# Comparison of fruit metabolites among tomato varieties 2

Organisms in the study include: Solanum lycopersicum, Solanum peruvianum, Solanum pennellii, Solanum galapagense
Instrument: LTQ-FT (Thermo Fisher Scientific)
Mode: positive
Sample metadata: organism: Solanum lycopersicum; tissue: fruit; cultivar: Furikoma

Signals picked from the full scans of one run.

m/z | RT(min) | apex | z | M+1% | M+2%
558.587 | 5.85 | 1.3e4 | - | - | -
1362.268 | 5.85 | 9.3e3 | - | - | -
541.282 | 5.85 | 9.3e3 | - | - | -
843.456 | 5.85 | 6.8e3 | - | - | -
1253.534 | 5.85 | 6.4e3 | - | - | -
810.265 | 5.85 | 5.0e3 | - | - | -
553.254 | 5.88 | 5.9e3 | - | - | -
1080.889 | 5.91 | 7.8e3 | - | - | -
539.602 | 5.91 | 6.0e3 | - | - | -
1218.561 | 5.95 | 2.8e4 | - | - | -
570.326 | 5.95 | 2.4e4 | 2 | 92 | -
821.410 | 5.95 | 7.5e3 | - | - | -
812.919 | 5.95 | 7.2e3 | - | - | -
1141.662 | 5.95 | 5.7e3 | - | - | -
570.314 | 5.95 | 4.2e3 | - | - | -
309.994 | 5.97 | 3.8e4 | 1 | 13 | -
609.239 | 5.97 | 3.1e4 | - | - | -
812.422 | 5.97 | 2.0e4 | - | - | -
1118.726 | 5.97 | 2.0e4 | - | - | -
415.449 | 5.97 | 1.1e4 | - | - | -
379.039 | 5.97 | 9.5e3 | - | - | -
818.397 | 5.97 | 8.8e3 | - | - | -
611.271 | 5.97 | 6.8e3 | - | - | -
1362.769 | 5.97 | 5.2e3 | - | - | -
810.976 | 5.97 | 4.8e3 | - | - | -
1361.266 | 6.00 | 2.0e4 | - | - | -
1114.555 | 6.00 | 1.5e4 | - | - | -
810.291 | 6.00 | 6.6e3 | 2 | 69 | -
579.271 | 6.00 | 5.6e3 | - | - | -
1119.690 | 6.00 | 4.4e3 | - | - | -
307.993 | 6.03 | 1.6e4 | - | - | -
811.372 | 6.03 | 1.5e4 | - | - | -
539.613 | 6.03 | 6.5e3 | - | - | -
641.272 | 6.06 | 8.9e3 | - | - | -
612.291 | 6.06 | 8.3e3 | - | - | -
609.216 | 6.06 | 6.3e3 | - | - | -
578.813 | 6.06 | 4.9e3 | - | - | -
834.410 | 6.09 | 2.2e4 | 2 | 61 | -
829.895 | 6.09 | 1.7e4 | - | - | -
1115.558 | 6.09 | 1.4e4 | - | - | -
1116.059 | 6.09 | 8.6e3 | - | - | -
1118.689 | 6.09 | 4.9e3 | - | - | -
1101.666 | 6.15 | 3.2e4 | 1 | 72 | -
235.173 | 6.18 | 6.8e3 | - | - | -
540.605 | 6.21 | 9.1e3 | - | - | -
464.144 | 6.24 | 3.1e4 | - | - | -
385.171 | 6.24 | 2.9e4 | - | - | -
829.285 | 6.24 | 2.5e4 | - | - | -
326.108 | 6.24 | 2.0e4 | - | - | -
423.090 | 6.24 | 1.8e4 | - | - | -
355.124 | 6.24 | 1.5e4 | - | - | -
223.388 | 6.24 | 9.6e3 | - | - | -
685.241 | 6.27 | 2.7e4 | - | - | -
523.188 | 6.27 | 2.6e4 | - | - | -
540.613 | 6.27 | 2.3e4 | 3 | 87 | -
487.159 | 6.27 | 2.1e4 | - | - | -
487.173 | 6.27 | 1.8e4 | - | - | -
376.031 | 6.27 | 1.7e4 | - | - | -
380.107 | 6.27 | 1.4e4 | - | - | -
384.150 | 6.30 | 2.4e4 | - | - | -
307.103 | 6.30 | 1.8e4 | - | - | -
381.035 | 6.33 | 1.5e4 | - | - | -
325.096 | 6.33 | 7.8e3 | - | - | -
565.156 | 6.36 | 2.3e4 | - | - | -
388.094 | 6.36 | 2.2e4 | - | - | -
810.899 | 6.36 | 2.2e4 | - | - | -
478.126 | 6.36 | 1.6e4 | - | - | -
522.203 | 6.36 | 1.2e4 | - | - | -
172.170 | 6.36 | 8.8e3 | - | - | -
385.092 | 6.38 | 2.7e4 | - | - | -
414.046 | 6.38 | 2.4e4 | - | - | -
298.062 | 6.38 | 1.3e4 | - | - | -
470.139 | 6.38 | 9.9e3 | - | - | -
219.027 | 6.41 | 1.3e4 | - | - | -
818.913 | 6.41 | 1.2e4 | - | - | -
378.039 | 6.44 | 1.9e4 | - | - | -
308.000 | 6.44 | 1.2e4 | - | - | -
441.100 | 6.50 | 1.6e4 | - | - | -
476.161 | 6.50 | 9.1e3 | - | - | -
982.474 | 6.52 | 1.5e4 | - | - | -
207.159 | 6.52 | 1.1e4 | - | - | -
143.118 | 6.52 | 5.6e3 | - | - | -
800.302 | 6.55 | 3.5e4 | - | - | -
157.097 | 6.55 | 2.8e4 | - | - | -
832.291 | 6.55 | 1.8e4 | - | - | -
1065.309 | 6.55 | 1.5e4 | - | - | -
322.222 | 6.55 | 9.2e3 | - | - | -
1101.661 | 6.55 | 7.9e3 | - | - | -
1185.398 | 6.59 | 3.8e4 | - | - | -
847.292 | 6.59 | 3.1e4 | - | - | -
667.228 | 6.59 | 2.4e4 | - | - | -
951.396 | 6.59 | 2.0e4 | - | - | -
1027.326 | 6.59 | 1.7e4 | - | - | -
360.154 | 6.59 | 1.5e4 | - | - | -
712.198 | 6.59 | 1.5e4 | - | - | -
522.202 | 6.59 | 1.4e4 | - | - | -
469.353 | 6.59 | 1.4e4 | - | - | -
287.222 | 6.59 | 8.7e3 | - | - | -
501.167 | 6.62 | 3.4e4 | - | - | -
981.471 | 6.62 | 3.0e4 | 2 | 75 | -
541.141 | 6.62 | 2.4e4 | - | - | -
685.252 | 6.62 | 2.1e4 | - | - | -
704.212 | 6.62 | 1.8e4 | - | - | -
702.253 | 6.62 | 1.4e4 | - | - | -
709.196 | 6.62 | 1.2e4 | - | - | -
533.155 | 6.62 | 1.1e4 | - | - | -
522.148 | 6.65 | 2.0e4 | - | - | -
738.150 | 6.65 | 1.3e4 | - | - | -
612.208 | 6.65 | 9.4e3 | - | - | -
609.311 | 6.65 | 6.1e3 | - | - | -
666.174 | 6.68 | 2.7e4 | - | - | -
365.105 | 6.68 | 1.0e4 | - | - | -
222.097 | 6.71 | 2.9e4 | - | - | -
610.304 | 6.71 | 5.8e3 | - | - | -
810.397 | 6.74 | 2.6e4 | - | - | -
138.055 | 6.74 | 2.3e4 | - | - | -
811.372 | 6.77 | 7.2e3 | - | - | -
249.208 | 6.77 | 5.8e3 | - | - | -
391.284 | 6.80 | 1.1e4 | - | - | -
810.432 | 6.83 | 1.7e4 | 2 | 81 | -
522.202 | 6.83 | 1.7e4 | - | - | -
309.997 | 6.83 | 9.7e3 | - | - | -
551.853 | 6.83 | 8.0e3 | - | - | -
380.025 | 6.83 | 5.2e3 | - | - | -
295.267 | 6.83 | 5.2e3 | - | - | -
223.390 | 6.83 | 4.1e3 | - | - | -
195.088 | 6.86 | 1.5e4 | - | - | -
250.209 | 6.86 | 1.0e4 | - | - | -
428.036 | 6.86 | 9.6e3 | - | - | -
810.842 | 6.86 | 5.6e3 | - | - | -
377.034 | 6.86 | 3.6e3 | - | - | -
377.041 | 6.89 | 3.3e4 | 1 | 16 | -
540.612 | 6.91 | 2.5e4 | 3 | 88 | -
810.900 | 6.91 | 2.0e4 | 2 | 61 | -
810.370 | 6.91 | 2.0e4 | 2 | 85 | -
378.025 | 6.91 | 1.3e4 | - | - | -
610.293 | 6.91 | 1.2e4 | - | - | -
810.448 | 6.91 | 8.0e3 | 2 | 71 | -
812.416 | 6.91 | 7.2e3 | - | - | -
610.257 | 6.91 | 5.9e3 | - | - | -
376.021 | 6.91 | 4.2e3 | - | - | -
625.275 | 6.94 | 7.3e3 | - | - | -
571.234 | 6.97 | 2.3e4 | - | - | -
541.280 | 6.97 | 9.5e3 | - | - | -
359.748 | 6.97 | 7.7e3 | - | - | -
1118.719 | 7.00 | 1.4e4 | - | - | -
238.038 | 7.00 | 1.0e4 | - | - | -
610.211 | 7.00 | 8.5e3 | - | - | -
545.942 | 7.00 | 6.5e3 | - | - | -
168.066 | 7.00 | 6.0e3 | - | - | -
236.184 | 7.03 | 2.5e4 | - | - | -
324.207 | 7.03 | 1.1e4 | - | - | -
239.212 | 7.03 | 5.7e3 | - | - | -
207.159 | 7.08 | 1.3e4 | - | - | -
469.353 | 7.08 | 1.2e4 | - | - | -
198.185 | 7.14 | 1.8e4 | - | - | -
224.186 | 7.14 | 7.4e3 | - | - | -
380.036 | 7.14 | 6.6e3 | - | - | -
236.184 | 7.17 | 2.7e4 | - | - | -
313.113 | 7.17 | 9.4e3 | - | - | -
294.264 | 7.19 | 3.4e4 | - | - | -
235.178 | 7.19 | 1.7e4 | - | - | -
252.217 | 7.22 | 1.2e4 | - | - | -
834.403 | 7.33 | 1.2e4 | - | - | -
115.086 | 7.39 | 1.4e4 | - | - | -
551.351 | 7.39 | 1.3e4 | - | - | -
811.377 | 7.39 | 7.5e3 | - | - | -
236.184 | 7.42 | 2.7e4 | - | - | -
308.000 | 7.42 | 1.3e4 | - | - | -
609.259 | 7.44 | 1.9e4 | - | - | -
376.028 | 7.44 | 1.1e4 | - | - | -
307.083 | 7.47 | 2.9e4 | - | - | -
381.035 | 7.55 | 1.9e4 | - | - | -
307.083 | 7.58 | 3.4e4 | - | - | -
266.232 | 7.58 | 2.4e4 | - | - | -
198.185 | 7.58 | 1.5e4 | - | - | -
818.410 | 7.61 | 1.9e4 | - | - | -
279.159 | 7.63 | 9.2e3 | - | - | -
541.280 | 7.63 | 8.0e3 | - | - | -
207.159 | 7.66 | 1.5e4 | - | - | -
382.029 | 7.66 | 1.2e4 | - | - | -
551.852 | 7.66 | 8.2e3 | - | - | -
307.585 | 7.66 | 7.4e3 | - | - | -
610.294 | 7.69 | 9.6e3 | - | - | -
1102.661 | 7.69 | 7.2e3 | - | - | -
308.085 | 7.69 | 6.0e3 | - | - | -
309.998 | 7.71 | 1.3e4 | - | - | -
1146.749 | 7.71 | 6.9e3 | - | - | -
239.211 | 7.71 | 4.5e3 | - | - | -
378.045 | 7.80 | 4.4e3 | - | - | -
266.232 | 7.82 | 2.6e4 | - | - | -
252.217 | 7.82 | 1.0e4 | - | - | -
294.264 | 7.85 | 2.7e4 | - | - | -
250.209 | 7.85 | 9.6e3 | - | - | -
239.212 | 7.85 | 4.8e3 | - | - | -
394.322 | 7.88 | 7.8e3 | - | - | -
540.937 | 7.88 | 4.6e3 | - | - | -
818.912 | 7.91 | 1.4e4 | - | - | -
198.185 | 7.96 | 1.6e4 | - | - | -
294.260 | 7.96 | 3.4e3 | - | - | -
